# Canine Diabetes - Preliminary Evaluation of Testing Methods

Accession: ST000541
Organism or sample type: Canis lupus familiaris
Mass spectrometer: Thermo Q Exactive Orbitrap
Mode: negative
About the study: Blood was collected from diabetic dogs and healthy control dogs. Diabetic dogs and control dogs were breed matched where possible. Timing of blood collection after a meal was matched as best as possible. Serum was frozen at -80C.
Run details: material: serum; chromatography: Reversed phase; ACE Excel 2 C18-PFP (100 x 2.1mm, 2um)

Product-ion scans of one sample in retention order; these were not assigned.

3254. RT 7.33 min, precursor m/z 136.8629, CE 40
66.0343 3
67.0295 3
78.9585 3
92.9199 7
106.0408 2
108.9377 2
109.0408 4
136.8631 100

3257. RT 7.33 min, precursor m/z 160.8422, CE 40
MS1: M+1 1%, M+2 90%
73.0289 5
83.0135 3
104.9863 6
132.9813 3
160.8424 100

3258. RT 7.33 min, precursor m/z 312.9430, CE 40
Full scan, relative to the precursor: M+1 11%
68.8200 10
88.9879 42
93.8165 11
101.2309 10
103.5234 11
110.9701 100
165.7135 10
183.2921 12
261.8144 11

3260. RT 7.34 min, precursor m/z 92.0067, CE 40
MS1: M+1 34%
65.0139 100

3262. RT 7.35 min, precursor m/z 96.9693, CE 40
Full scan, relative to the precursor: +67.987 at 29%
78.9585 100
96.9694 16

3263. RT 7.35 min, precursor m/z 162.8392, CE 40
59.0130 2
67.9563 2
94.9806 2
118.9929 14
121.0518 2
162.8391 100

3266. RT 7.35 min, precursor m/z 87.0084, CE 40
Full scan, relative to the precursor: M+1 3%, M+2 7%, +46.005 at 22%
54.6236 6
55.3417 6
59.0133 6
61.3687 6
75.8020 5
87.0083 100

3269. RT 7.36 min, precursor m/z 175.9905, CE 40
81.9527 14
93.0345 100
94.0376 25
95.0400 4
118.9665 26
146.9611 24
147.9646 3
175.9897 5

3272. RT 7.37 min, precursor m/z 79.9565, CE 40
50.3838 8
73.0961 9
79.9568 100

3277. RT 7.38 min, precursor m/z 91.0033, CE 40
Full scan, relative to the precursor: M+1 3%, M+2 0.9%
65.4740 86
67.5653 98
67.7766 100
72.1005 84

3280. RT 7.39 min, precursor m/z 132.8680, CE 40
71.0133 5
89.0241 1
96.9690 2
130.9611 1
132.8680 100

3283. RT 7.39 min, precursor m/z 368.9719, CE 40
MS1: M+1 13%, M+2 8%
79.9569 17
93.0345 100
172.9916 95

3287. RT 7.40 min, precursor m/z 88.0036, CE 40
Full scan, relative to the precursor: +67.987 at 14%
60.9925 100
67.0386 4
88.0036 33

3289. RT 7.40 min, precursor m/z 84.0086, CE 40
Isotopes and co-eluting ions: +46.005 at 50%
52.0075 100

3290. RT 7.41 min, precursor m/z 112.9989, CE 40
68.9952 100

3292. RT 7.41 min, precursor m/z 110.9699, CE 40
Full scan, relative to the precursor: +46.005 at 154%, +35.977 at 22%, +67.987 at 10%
65.9980 25
66.0344 50
67.0298 37
68.0136 100

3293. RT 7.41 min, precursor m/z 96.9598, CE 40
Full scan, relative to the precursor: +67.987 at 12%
78.9585 53
79.9570 5
96.9599 100

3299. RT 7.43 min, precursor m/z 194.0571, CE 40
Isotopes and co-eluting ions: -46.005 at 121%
51.2326 86
52.0915 90
71.0546 91
78.8479 93
113.2313 100
117.9728 95

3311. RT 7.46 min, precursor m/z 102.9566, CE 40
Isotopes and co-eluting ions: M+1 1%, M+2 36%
58.0294 3
59.0132 100
61.9877 5
74.9614 6
75.0083 6

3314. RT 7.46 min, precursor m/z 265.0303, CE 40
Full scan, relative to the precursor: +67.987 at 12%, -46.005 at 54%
50.9961 28
61.9877 44
62.9751 26
68.9952 43
72.9928 40
110.9668 31
129.0559 58
154.9816 53
163.0027 32
170.0045 100
201.8869 28
243.7240 33

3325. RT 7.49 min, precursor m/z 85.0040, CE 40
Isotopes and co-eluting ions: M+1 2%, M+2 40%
57.9929 6
85.0039 100

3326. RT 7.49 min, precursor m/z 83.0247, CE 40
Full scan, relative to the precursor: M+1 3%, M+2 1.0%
68.0010 1
83.0246 100

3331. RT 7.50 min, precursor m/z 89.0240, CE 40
60.9924 100
89.0242 7

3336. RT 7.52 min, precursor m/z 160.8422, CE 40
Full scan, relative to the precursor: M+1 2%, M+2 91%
71.0140 2
73.0290 5
83.0132 3
89.0241 2
92.9282 2
103.0146 2
160.8422 100

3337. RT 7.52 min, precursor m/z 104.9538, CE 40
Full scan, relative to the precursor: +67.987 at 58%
76.5549 99
90.8034 100

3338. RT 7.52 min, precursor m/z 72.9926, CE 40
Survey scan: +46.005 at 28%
59.4255 4
60.6437 4
61.6136 4
72.9925 100

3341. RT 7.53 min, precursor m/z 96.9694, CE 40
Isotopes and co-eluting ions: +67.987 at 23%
78.9585 100
96.9691 17

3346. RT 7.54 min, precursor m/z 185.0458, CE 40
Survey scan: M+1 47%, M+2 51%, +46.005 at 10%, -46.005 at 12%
51.7856 47
98.2545 49
129.0197 100
132.2180 60
169.7786 53

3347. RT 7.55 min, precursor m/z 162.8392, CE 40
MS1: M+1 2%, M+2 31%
75.9017 2
106.8990 2
118.9928 19
162.8390 100

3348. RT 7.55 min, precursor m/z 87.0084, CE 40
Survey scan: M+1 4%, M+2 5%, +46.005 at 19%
87.0083 100

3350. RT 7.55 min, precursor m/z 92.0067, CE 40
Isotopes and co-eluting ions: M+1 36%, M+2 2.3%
65.0139 100

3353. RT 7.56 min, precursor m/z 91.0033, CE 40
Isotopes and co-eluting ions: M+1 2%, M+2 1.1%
53.7512 93
67.3018 91
75.3217 93
78.3903 100

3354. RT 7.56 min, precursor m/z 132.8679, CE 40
71.0133 5
74.0073 1
78.9585 2
96.9695 2
109.8456 1
132.8680 100

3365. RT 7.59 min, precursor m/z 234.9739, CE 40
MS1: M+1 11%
53.0050 16
80.9651 29
92.0814 21
138.9297 34
139.9937 100
155.0173 36
189.2213 16
200.9935 17
215.9543 17

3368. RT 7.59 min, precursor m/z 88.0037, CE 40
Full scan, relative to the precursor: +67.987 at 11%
57.1859 4
60.9924 100
62.0308 4
63.2591 3
64.6305 3
80.6886 4
88.0037 34

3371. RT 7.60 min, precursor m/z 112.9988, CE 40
68.9952 100

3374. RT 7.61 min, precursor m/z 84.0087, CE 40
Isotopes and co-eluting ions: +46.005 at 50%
57.9927 100

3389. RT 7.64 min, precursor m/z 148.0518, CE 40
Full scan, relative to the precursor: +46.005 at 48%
52.9845 63
53.9680 56
76.9695 100
88.9877 59
104.9643 70
118.9658 62

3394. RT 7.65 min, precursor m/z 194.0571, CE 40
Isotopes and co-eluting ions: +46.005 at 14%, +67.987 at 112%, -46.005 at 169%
59.2664 77
61.7519 83
65.2425 75
70.7517 92
92.0497 77
93.6225 80
94.7220 84
98.0039 100
111.6040 87

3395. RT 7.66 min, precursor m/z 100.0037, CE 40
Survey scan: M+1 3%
72.9927 100
100.0039 25

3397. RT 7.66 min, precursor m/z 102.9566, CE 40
57.0338 5
59.0132 100
74.9615 14
75.0081 5

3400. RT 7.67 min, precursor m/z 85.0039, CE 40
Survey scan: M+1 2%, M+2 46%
57.9927 6
85.0039 100

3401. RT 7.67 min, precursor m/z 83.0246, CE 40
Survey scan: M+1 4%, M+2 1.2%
68.0010 2
83.0247 100

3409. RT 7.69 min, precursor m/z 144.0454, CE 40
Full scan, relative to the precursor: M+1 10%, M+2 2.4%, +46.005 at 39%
144.0459 100

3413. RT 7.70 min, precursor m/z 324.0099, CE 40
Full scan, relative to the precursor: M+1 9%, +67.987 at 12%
54.0636 9
144.0457 100
188.0344 13
283.0799 11

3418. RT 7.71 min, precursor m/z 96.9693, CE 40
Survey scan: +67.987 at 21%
78.9585 100
96.9694 17

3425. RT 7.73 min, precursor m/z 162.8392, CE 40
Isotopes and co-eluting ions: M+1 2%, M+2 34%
51.9215 3
59.0390 3
118.9926 25
121.0526 5
162.8389 100

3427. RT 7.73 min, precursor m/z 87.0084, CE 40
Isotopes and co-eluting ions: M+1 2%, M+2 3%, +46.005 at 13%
87.0083 100

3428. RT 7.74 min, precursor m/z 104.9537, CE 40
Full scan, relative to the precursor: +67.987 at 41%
53.7954 100
56.1515 94
62.6866 98
64.9049 90
97.3409 93
102.4664 89

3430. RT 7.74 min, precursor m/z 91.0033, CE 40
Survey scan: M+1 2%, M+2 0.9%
54.9010 79
57.5324 73
62.2343 83
65.0142 100

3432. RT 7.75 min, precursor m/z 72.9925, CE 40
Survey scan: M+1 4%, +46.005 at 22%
55.9980 5
68.4782 5
72.9926 100

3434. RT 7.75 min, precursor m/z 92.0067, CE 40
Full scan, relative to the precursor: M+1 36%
65.0139 100

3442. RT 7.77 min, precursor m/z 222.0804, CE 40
96.9278 80
138.0569 88
148.9552 100
180.9212 89

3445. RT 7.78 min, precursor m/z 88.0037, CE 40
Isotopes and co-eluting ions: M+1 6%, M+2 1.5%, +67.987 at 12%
60.9925 100
88.0035 32

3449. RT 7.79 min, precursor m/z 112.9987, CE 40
68.9952 100

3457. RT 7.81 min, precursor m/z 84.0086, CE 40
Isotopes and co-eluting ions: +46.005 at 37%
68.0008 100

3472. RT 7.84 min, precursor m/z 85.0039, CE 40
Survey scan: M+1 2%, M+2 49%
57.9928 6
85.0038 100

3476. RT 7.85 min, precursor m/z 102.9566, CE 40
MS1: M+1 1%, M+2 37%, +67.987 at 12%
59.0131 100
74.0248 4
74.9616 9
75.9093 4

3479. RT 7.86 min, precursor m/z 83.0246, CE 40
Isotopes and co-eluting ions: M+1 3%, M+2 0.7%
68.0010 1
83.0247 100

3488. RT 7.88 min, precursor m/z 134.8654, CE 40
60.5572 2
74.2820 2
79.9569 13
107.7579 2
134.8656 100

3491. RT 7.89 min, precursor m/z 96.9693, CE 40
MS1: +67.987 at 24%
78.9585 100
96.9691 15

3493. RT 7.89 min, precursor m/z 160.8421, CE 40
51.0054 3
59.0133 3
73.0291 6
73.9313 3
104.9866 3
132.9813 4
160.8423 100

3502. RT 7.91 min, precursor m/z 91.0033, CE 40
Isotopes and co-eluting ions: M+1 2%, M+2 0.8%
51.7167 99
63.7423 98
69.0060 95
72.0954 97
72.8921 100

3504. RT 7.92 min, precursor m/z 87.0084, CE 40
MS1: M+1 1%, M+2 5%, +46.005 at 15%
55.6607 7
74.5278 7
87.0082 100

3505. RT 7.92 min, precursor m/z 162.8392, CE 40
64.9486 3
91.8958 3
100.1242 3
109.0501 4
118.9930 34
160.0402 12
162.8392 100

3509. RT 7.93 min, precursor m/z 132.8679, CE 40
71.0133 3
78.9584 2
96.9694 3
132.8680 100

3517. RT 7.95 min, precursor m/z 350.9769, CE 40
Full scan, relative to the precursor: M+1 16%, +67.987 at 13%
67.9384 7
79.9568 58
118.9420 19
134.8628 9
138.0607 9
159.0379 10
189.0174 21
189.1239 9
203.0330 61
282.9893 100
334.9698 9

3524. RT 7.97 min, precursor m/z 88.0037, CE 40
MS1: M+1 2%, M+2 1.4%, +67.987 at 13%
60.9924 100
73.9672 3
88.0036 37

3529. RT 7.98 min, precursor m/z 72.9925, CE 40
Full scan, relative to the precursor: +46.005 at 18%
72.9928 100

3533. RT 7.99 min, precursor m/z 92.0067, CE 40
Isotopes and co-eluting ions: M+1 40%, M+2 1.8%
65.0139 100

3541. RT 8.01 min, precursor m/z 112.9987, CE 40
68.9952 100

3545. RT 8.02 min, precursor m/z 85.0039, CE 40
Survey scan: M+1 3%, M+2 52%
57.9927 4
76.0971 1
85.0039 100

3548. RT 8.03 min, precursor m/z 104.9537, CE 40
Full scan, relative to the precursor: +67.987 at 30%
55.3792 79
62.8894 100
81.7718 98

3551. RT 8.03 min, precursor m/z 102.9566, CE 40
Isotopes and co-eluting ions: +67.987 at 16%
54.3446 5
54.4394 6
59.0132 100
66.5174 6
74.9615 23
89.2384 5
